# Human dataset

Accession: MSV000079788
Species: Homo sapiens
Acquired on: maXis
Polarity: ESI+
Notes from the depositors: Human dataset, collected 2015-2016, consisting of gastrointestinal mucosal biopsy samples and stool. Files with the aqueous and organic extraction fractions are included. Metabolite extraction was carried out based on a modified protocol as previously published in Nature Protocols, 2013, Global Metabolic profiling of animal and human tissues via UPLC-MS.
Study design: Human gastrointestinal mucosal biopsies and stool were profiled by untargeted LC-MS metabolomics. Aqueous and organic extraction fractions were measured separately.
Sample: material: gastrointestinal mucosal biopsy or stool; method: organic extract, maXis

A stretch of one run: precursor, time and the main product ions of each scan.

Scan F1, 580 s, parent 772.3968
m/z, relative abundance
135.0971, 30
184.0457, 999
185.0488, 58
194.9733, 41
247.2002, 34
265.2129, 38
275.1586, 95
293.1676, 265
294.1689, 64
340.2426, 36
341.2563, 47
367.1966, 30
629.4532, 52
630.4594, 73
631.3990, 348
632.4045, 196
633.4007, 36
659.1885, 39

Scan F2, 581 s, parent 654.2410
m/z, relative abundance
147.0962, 43
295.0669, 39
336.9776, 167
393.0304, 272
394.0356, 46
469.0538, 57
525.1074, 334
526.1108, 67
581.1628, 999
582.1652, 369
583.1673, 84
637.2163, 651
638.2219, 247
639.2221, 53

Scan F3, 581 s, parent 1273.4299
m/z, relative abundance
184.0486, 40
525.1115, 53
581.1637, 459
582.1658, 116
583.1713, 34
637.2173, 999
638.2206, 442
639.2224, 122

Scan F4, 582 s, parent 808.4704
m/z, relative abundance
146.9611, 298
184.0482, 999
603.4516, 93
604.4534, 43
625.4297, 215
626.4352, 82
627.3693, 51
749.4066, 191
750.4099, 83
751.3479, 52
808.4698, 266

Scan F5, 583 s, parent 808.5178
m/z, relative abundance
146.9701, 605
184.0587, 999
185.0600, 47
465.1991, 31
603.4852, 207
604.4868, 78
625.4658, 330
626.4697, 142
627.4072, 93
627.4765, 42
749.4476, 286
750.4512, 160
751.3903, 98
752.3961, 39
808.5176, 465

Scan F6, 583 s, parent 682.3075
m/z, relative abundance
109.0885, 122
124.9879, 115
151.0007, 122
157.0940, 115
184.0580, 225
185.0656, 233
203.1696, 157
204.0772, 119
205.1092, 157
264.2492, 136
279.2515, 111
293.1630, 113
295.1323, 128
313.1171, 126
319.2101, 113
336.9941, 253
351.1181, 136
393.0557, 196
393.1569, 113
394.0552, 235
426.7874, 130
467.2427, 122
469.0705, 136
470.0655, 134
478.2960, 132
498.3434, 113
526.1401, 344
528.1506, 119
581.1953, 579
582.1992, 999
583.1959, 262
637.2541, 225
638.2578, 647
639.3685, 115
640.2715, 163
679.3793, 113

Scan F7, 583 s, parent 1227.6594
m/z, relative abundance
126.0448, 112
138.0419, 49
144.0541, 45
163.0485, 34
168.0540, 57
184.0587, 76
186.0611, 154
204.0705, 752
205.0739, 129
264.2472, 389
265.2494, 150
282.2562, 75
283.2573, 42
366.1107, 73
490.4599, 37
502.4597, 127
503.4590, 101
504.4717, 53
520.4655, 999
521.4701, 316
522.4750, 84
538.4736, 81
539.4826, 56
682.5034, 94
683.5150, 32
700.5073, 41
844.5473, 123
845.5460, 35
846.5621, 39
1006.5847, 99
1007.5928, 69
1209.6445, 31

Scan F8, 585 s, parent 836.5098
m/z, relative abundance
124.9948, 41
146.9762, 353
148.9777, 43
184.0666, 999
185.0699, 99
207.9895, 35
341.2900, 32
467.2273, 33
495.1951, 56
496.1843, 32
504.3314, 32
504.4227, 48
524.2859, 35
579.5110, 56
604.5132, 33
629.5280, 40
631.4644, 60
651.4963, 54
652.4195, 32
652.5068, 75
653.4505, 741
653.5229, 81
654.4536, 325
655.1641, 32
655.4580, 151
656.4686, 35
739.2812, 35
775.4901, 59
776.4880, 64
776.5265, 34
777.4371, 541
778.4401, 273
779.4469, 91
780.4318, 46
834.5742, 110
836.5099, 363

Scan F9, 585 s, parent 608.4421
m/z, relative abundance
73.0300, 39
79.0099, 30
80.9028, 34
98.9809, 147
104.1031, 154
106.0524, 36
109.0983, 31
115.9622, 36
124.9959, 89
135.1097, 58
149.1323, 34
165.1592, 52
179.1006, 30
184.0672, 999
185.0735, 72
186.0712, 39
258.1000, 39
268.2598, 34
368.0145, 32
425.3846, 143
590.2911, 35
590.4338, 83
608.4410, 293

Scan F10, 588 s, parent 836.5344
m/z, relative abundance
125.0002, 34
146.9807, 108
184.0721, 999
185.0739, 91
236.2350, 39
237.2402, 35
264.2693, 51
265.2628, 43
492.4727, 60
577.5056, 32
579.5245, 46
651.5151, 72
653.4703, 340
653.5466, 57
653.5640, 46
654.4728, 73
655.4897, 50
775.5172, 47
777.4609, 171
778.4629, 69
779.4645, 38
834.5937, 48
836.5316, 113

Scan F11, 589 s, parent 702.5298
m/z, relative abundance
95.0831, 41
97.0970, 62
109.0974, 57
111.1166, 45
121.0967, 50
123.1136, 33
125.0930, 47
135.1132, 120
137.1281, 33
149.1318, 35
153.1333, 41
155.0074, 36
184.0692, 627
185.0729, 61
219.2096, 33
239.2338, 43
257.2422, 38
265.2508, 52
266.2805, 77
279.2640, 161
280.2635, 34
282.2766, 51
292.2927, 38
308.2869, 37
311.2506, 77
313.2692, 215
314.2706, 71
339.2827, 999
340.2859, 317
341.2913, 36
364.2527, 269
365.2569, 54
390.2710, 62
561.5103, 71
562.5200, 50
563.5261, 105

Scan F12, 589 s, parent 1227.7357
m/z, relative abundance
126.0522, 171
138.0520, 97
144.0633, 154
145.0483, 54
168.0653, 67
184.0690, 120
186.0731, 206
204.0832, 872
205.0867, 54
252.2616, 114
264.2640, 583
265.2657, 113
266.2725, 36
282.2751, 93
366.1343, 101
367.1365, 39
502.4886, 141
503.4919, 100
520.4985, 999
520.5647, 50
521.5018, 455
522.5044, 71
528.1793, 42
538.5059, 152
539.5110, 54
682.5451, 136
682.6705, 39
683.5573, 61
808.5590, 43
844.5950, 112
845.6039, 127
1006.6430, 158
1007.6434, 89
1008.6561, 62
1209.7378, 42
1211.7372, 43

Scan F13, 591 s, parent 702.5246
m/z, relative abundance
93.0654, 31
95.0834, 47
121.0972, 85
135.1116, 55
149.1275, 43
184.0683, 514
185.0699, 36
257.2403, 31
265.2455, 63
266.2753, 50
279.2586, 83
292.2943, 34
307.2889, 37
308.2864, 49
311.2463, 45
313.2653, 187
314.2697, 55
339.2809, 999
340.2819, 301
364.2527, 90
365.2529, 35
561.5113, 53
562.5151, 35
563.5262, 64
564.5240, 56

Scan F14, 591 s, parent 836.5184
m/z, relative abundance
122.0016, 34
127.9702, 31
146.9774, 146
155.0070, 46
184.0685, 999
185.0706, 69
186.0723, 55
207.9886, 35
254.2381, 48
264.2639, 60
287.2657, 38
337.2633, 33
341.3028, 45
465.2316, 53
467.2463, 32
492.4604, 92
493.4691, 50
512.4063, 31
577.5097, 47
603.5216, 34
631.4770, 33
651.4310, 33
651.5155, 106
652.5116, 59
653.4566, 547
654.4622, 310
655.4684, 68
656.4745, 36
679.4556, 33
775.5089, 47
776.4949, 50
777.4453, 480
778.4504, 242
779.4500, 123
834.5765, 105
836.5197, 194

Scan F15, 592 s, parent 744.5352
m/z, relative abundance
109.0973, 58
121.0965, 45
124.9945, 38
146.9793, 36
149.1283, 31
184.0688, 999
185.0719, 90
186.0742, 43
339.2791, 40
504.3258, 36
601.4965, 39
603.5188, 390
604.5256, 177
605.5249, 59

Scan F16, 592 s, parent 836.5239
m/z, relative abundance
109.0991, 37
135.1147, 36
146.9780, 227
184.0693, 999
185.0722, 49
287.1832, 30
293.2007, 34
341.2990, 33
492.4634, 53
579.5169, 56
629.5374, 53
651.5140, 65
652.5132, 50
653.4608, 556
653.5298, 68
654.4637, 268
655.4704, 48
775.5068, 59
777.4507, 383
778.4504, 216
779.4604, 61
779.5362, 36
834.5820, 68
836.5179, 263

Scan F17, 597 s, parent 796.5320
m/z, relative abundance
146.9793, 90
184.0706, 999
185.0753, 60
407.2377, 32
613.4673, 121
614.4728, 62
655.5546, 43
737.4587, 88
738.4593, 34
786.5872, 35
796.5298, 104

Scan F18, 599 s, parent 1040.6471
m/z, relative abundance
137.1298, 40
163.0557, 74
184.0699, 102
231.0798, 48
252.2616, 148
254.2503, 66
255.2366, 54
264.2629, 638
265.2645, 100
272.2539, 122
279.0281, 41
282.2728, 192
283.2790, 65
390.0950, 42
393.3881, 52
499.3658, 40
506.4808, 198
507.4823, 108
518.4804, 704
518.5756, 61
519.4836, 250
520.4919, 207
521.4958, 63
536.4898, 999
537.4974, 310
538.4932, 108
698.5402, 170
699.5427, 102
740.5679, 43
808.5471, 49
860.5914, 50
862.6069, 47
899.2582, 44
922.5407, 40
1022.6471, 126
1023.6404, 70

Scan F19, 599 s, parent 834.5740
m/z, relative abundance
76.0877, 33
77.1020, 31
107.0880, 30
109.0926, 38
121.0978, 59
124.9926, 34
138.0531, 37
146.9789, 237
151.1509, 31
155.0070, 45
184.0693, 999
185.0697, 68
186.0719, 46
222.0772, 38
293.2055, 35
299.1956, 42
341.2950, 45
478.4202, 30
576.4908, 31
587.5297, 30
629.5394, 33
630.5360, 43
651.5131, 152
652.5170, 64
652.5875, 43
653.4600, 104
654.4548, 66
746.4853, 39
773.4867, 42
775.5054, 89
776.5150, 59
777.4436, 102
778.4512, 58
834.5760, 146

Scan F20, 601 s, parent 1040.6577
m/z, relative abundance
96.0917, 44
163.0571, 75
178.0049, 44
184.0674, 104
211.2054, 41
247.2398, 103
248.2449, 84
252.2629, 118
254.2482, 68
261.0836, 41
264.2652, 694
265.2657, 118
272.2562, 91
282.2747, 107
283.2770, 58
314.2634, 87
354.9995, 42
363.1389, 43
506.4839, 81
507.4918, 83
508.4890, 42
518.4847, 550
519.4845, 241
520.5001, 173
521.5063, 49
536.4959, 999
537.4985, 382
538.4951, 87
698.5473, 53
699.5560, 62
808.5616, 42
860.5964, 71
861.5943, 58
1022.6377, 101
1023.6552, 88
1024.6592, 60

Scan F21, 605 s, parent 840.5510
m/z, relative abundance
184.0695, 999
185.0740, 50
341.2922, 32
502.3082, 30
579.5203, 46
655.5493, 34
656.5490, 34
657.4901, 111
658.4937, 53
781.4818, 128
782.4821, 88
838.5436, 46
840.5557, 76

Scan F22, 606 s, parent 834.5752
m/z, relative abundance
146.9771, 83
184.0692, 999
185.0721, 69
341.3001, 30
629.5344, 33
651.5199, 108
652.5265, 41
653.4561, 40
775.5097, 99
776.5037, 49
777.4421, 65
832.5551, 37
834.5804, 170

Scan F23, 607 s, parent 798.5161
m/z, relative abundance
146.9767, 73
184.0691, 999
185.0722, 70
611.4509, 47
612.4521, 66
613.4637, 130
614.4684, 37
615.4766, 34
736.4428, 31
737.4535, 102
738.4527, 45
782.5522, 39
795.5179, 41
796.5244, 70

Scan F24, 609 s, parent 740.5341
m/z, relative abundance
95.0824, 65
119.0847, 86
121.0969, 115
137.1275, 52
146.9794, 580
149.1287, 64
175.1123, 71
184.0699, 999
185.0734, 59
261.2132, 93
265.2465, 94
279.2628, 190
280.2710, 72
293.2041, 59
308.2906, 53
313.2722, 55
317.2402, 86
334.2008, 69
346.1943, 56
465.2933, 60
535.4993, 61
536.5093, 61
537.5114, 170
558.4800, 52
560.4937, 73
583.5847, 63
599.4916, 233
600.4917, 184
601.5057, 61
603.5218, 184
681.4678, 543
681.5922, 59
682.4761, 174
683.4888, 145
684.4857, 107
740.5411, 478

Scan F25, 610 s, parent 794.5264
m/z, relative abundance
124.9987, 31
146.9804, 78
184.0724, 999
185.0757, 116
611.4611, 957
612.4644, 354
613.4691, 130
735.4529, 571
736.4550, 230
737.4611, 95
794.5247, 281

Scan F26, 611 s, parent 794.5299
m/z, relative abundance
146.9814, 92
184.0735, 554
185.0767, 73
611.4637, 999
612.4664, 292
613.4716, 90
735.4554, 478
736.4596, 190
737.4660, 62
794.5293, 213

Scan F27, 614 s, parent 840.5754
m/z, relative abundance
137.1330, 30
146.9825, 82
184.0744, 999
185.0771, 82
305.9740, 41
579.5356, 37
652.5431, 36
653.5229, 36
654.4895, 45
655.4937, 135
656.5001, 52
657.5072, 386
657.5871, 39
658.5122, 242
659.5070, 35
777.4775, 42
779.4821, 92
780.4897, 81
781.4988, 336
782.5045, 142
783.5108, 51
837.5499, 30
838.5594, 85
840.5750, 289

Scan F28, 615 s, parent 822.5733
m/z, relative abundance
146.9846, 45
184.0762, 999
185.0799, 187
186.0800, 36
637.4910, 87
638.4918, 32
639.5075, 145
640.5061, 54
759.4702, 31
761.4804, 41
762.4898, 37
763.4979, 136
764.5013, 71
765.4933, 39
820.5566, 40
822.5721, 113

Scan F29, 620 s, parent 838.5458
m/z, relative abundance
146.9800, 231
184.0711, 999
185.0768, 69
304.0875, 49
388.1849, 51
467.2401, 38
565.3746, 37
566.3806, 40
567.3928, 160
568.3961, 66
579.5308, 43
585.3319, 82
651.5186, 56
652.5247, 66
653.4662, 140
655.4822, 376
656.4858, 102
657.4971, 65
658.4904, 66
669.4183, 39
689.3667, 45
691.3850, 211
692.3866, 65
748.4492, 42
750.4573, 262
751.4604, 108
776.5135, 54
777.4545, 54
779.4753, 173
780.4738, 77
781.4884, 48
834.5919, 52
835.5899, 78
836.5257, 52
836.5993, 67
838.5469, 153

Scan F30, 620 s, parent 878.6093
m/z, relative abundance
184.0717, 224
247.2395, 48
252.2641, 177
253.2681, 46
264.2653, 999
265.2687, 215
266.2742, 38
272.2569, 102
273.2617, 38
282.2758, 100
283.2780, 31
506.4850, 173
518.4861, 491
519.4878, 175
520.4923, 119
536.4961, 495
536.5684, 48
537.4984, 245
538.5038, 52
698.5480, 135
699.5518, 58
860.6008, 61
861.5967, 39

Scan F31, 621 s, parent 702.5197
m/z, relative abundance
107.0830, 30
109.0985, 51
111.1127, 45
121.0970, 70
133.0992, 36
135.1134, 59
149.1271, 45
153.1215, 32
155.0054, 50
184.0667, 999
185.0684, 54
257.2361, 33
265.2456, 60
266.2790, 82
279.2589, 67
294.3026, 31
308.2850, 35
309.2895, 41
311.2475, 68
313.2654, 177
337.2642, 31
339.2773, 830
340.2826, 250
341.2871, 33
364.2495, 176
390.2646, 46
561.5049, 84
562.5073, 55
563.5195, 119
564.5271, 54
702.5236, 35

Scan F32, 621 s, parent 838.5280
m/z, relative abundance
146.9764, 210
184.0669, 999
185.0717, 55
329.0978, 43
388.1696, 43
565.3712, 53
567.3801, 114
568.3858, 49
585.3159, 40
635.4569, 40
637.4591, 51
651.5122, 102
653.4575, 72
653.5264, 52
654.5256, 42
655.4654, 263
655.5474, 58
656.4697, 108
691.3715, 100
692.3802, 40
749.4255, 46
750.4414, 215
751.4445, 81
762.4422, 39
776.4990, 53
777.4396, 49
777.4845, 39
778.4376, 40
779.4566, 151
779.5855, 50
780.4558, 136
781.4628, 44
834.5691, 72
835.5698, 46
836.5781, 80
838.5285, 149

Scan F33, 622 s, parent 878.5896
m/z, relative abundance
95.0794, 37
149.1280, 33
169.1146, 41
184.0667, 285
247.2290, 42
248.2333, 39
252.2590, 270
253.2628, 82
254.2428, 64
264.2599, 999
265.2620, 295
272.2489, 50
282.2699, 199
283.2752, 43
305.9751, 32
506.4732, 194
507.4736, 60
518.4757, 550
519.4758, 164
520.4887, 116
521.4879, 34
536.4856, 634
537.4883, 274
538.4860, 58
698.5350, 120
698.6876, 34
699.5417, 43
860.5804, 95
861.5885, 45

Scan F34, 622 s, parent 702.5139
m/z, relative abundance
95.0820, 46
97.0966, 34
109.0961, 46
121.0955, 83
125.1255, 38
135.1102, 45
149.1271, 50
165.1573, 30
184.0653, 999
185.0696, 69
186.0643, 34
265.2414, 75
266.2722, 92
279.2553, 143
311.2433, 80
313.2611, 135
314.2671, 49
339.2757, 795
340.2790, 216
364.2452, 162
365.2495, 31
561.5002, 49
562.5037, 72
563.5133, 115
564.5237, 51

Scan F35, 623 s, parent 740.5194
m/z, relative abundance
97.0618, 61
107.9785, 35
124.9950, 51
146.9758, 322
147.1102, 43
163.1079, 48
184.0652, 999
227.1882, 39
243.1122, 35
261.1726, 40
265.2391, 34
279.2536, 93
280.2615, 42
310.2908, 36
339.2792, 47
341.2852, 47
393.2838, 136
394.2800, 43
443.6594, 38
502.4797, 39
504.3208, 47
535.4902, 72
537.4931, 43
557.4708, 57
558.4737, 39
559.4884, 45
599.4700, 39
601.4560, 91
603.5089, 188
604.5175, 43
681.4516, 265
682.4561, 64
683.4646, 102
684.4698, 70
723.4837, 36
740.5223, 145

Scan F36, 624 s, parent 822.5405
m/z, relative abundance
146.9785, 67
184.0695, 999
185.0735, 116
186.0757, 46
637.4657, 466
638.4677, 202
639.4781, 93
761.4556, 201
762.4597, 106
763.4711, 61
820.5325, 141
822.5442, 63

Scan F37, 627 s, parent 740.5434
m/z, relative abundance
95.0830, 45
107.0817, 33
124.9971, 68
135.1174, 46
137.1267, 42
146.9795, 191
149.1311, 40
155.1376, 33
159.1132, 36
161.1289, 39
184.0713, 999
201.1640, 33
243.2109, 44
261.1808, 36
264.2620, 59
279.2646, 118
280.2621, 45
281.2685, 40
308.2926, 33
316.1035, 36
333.2025, 77
341.3019, 44
359.2482, 37
364.2554, 35
393.3038, 39
535.5002, 44
537.5137, 59
599.4854, 40
601.4728, 89
601.5262, 48
603.5273, 270
681.4722, 117
682.4718, 95
683.4865, 142
684.4935, 45
740.5454, 138

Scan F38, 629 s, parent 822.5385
m/z, relative abundance
146.9800, 39
184.0694, 999
185.0711, 122
637.4630, 142
638.4653, 72
640.4734, 31
761.4519, 77
763.4631, 32
820.5273, 44
822.5443, 36

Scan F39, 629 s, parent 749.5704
m/z, relative abundance
184.0692, 999
185.0723, 105
186.0737, 34
361.2631, 122
749.5694, 40

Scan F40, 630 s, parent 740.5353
m/z, relative abundance
99.0780, 34
119.0802, 32
124.9972, 41
133.0636, 35
135.1149, 43
146.9795, 145
147.9765, 39
151.1059, 58
184.0688, 999
185.0715, 53
200.1423, 34
203.1384, 36
264.2602, 32
266.2704, 31
279.2625, 122
282.2754, 58
283.1963, 42
308.2927, 56
316.0957, 45
341.2977, 44
361.2664, 54
364.2490, 34
375.2446, 80
535.4967, 44
537.5098, 56
558.4722, 49
603.5165, 193
681.4628, 126
682.4692, 59
683.4794, 161
740.5373, 125
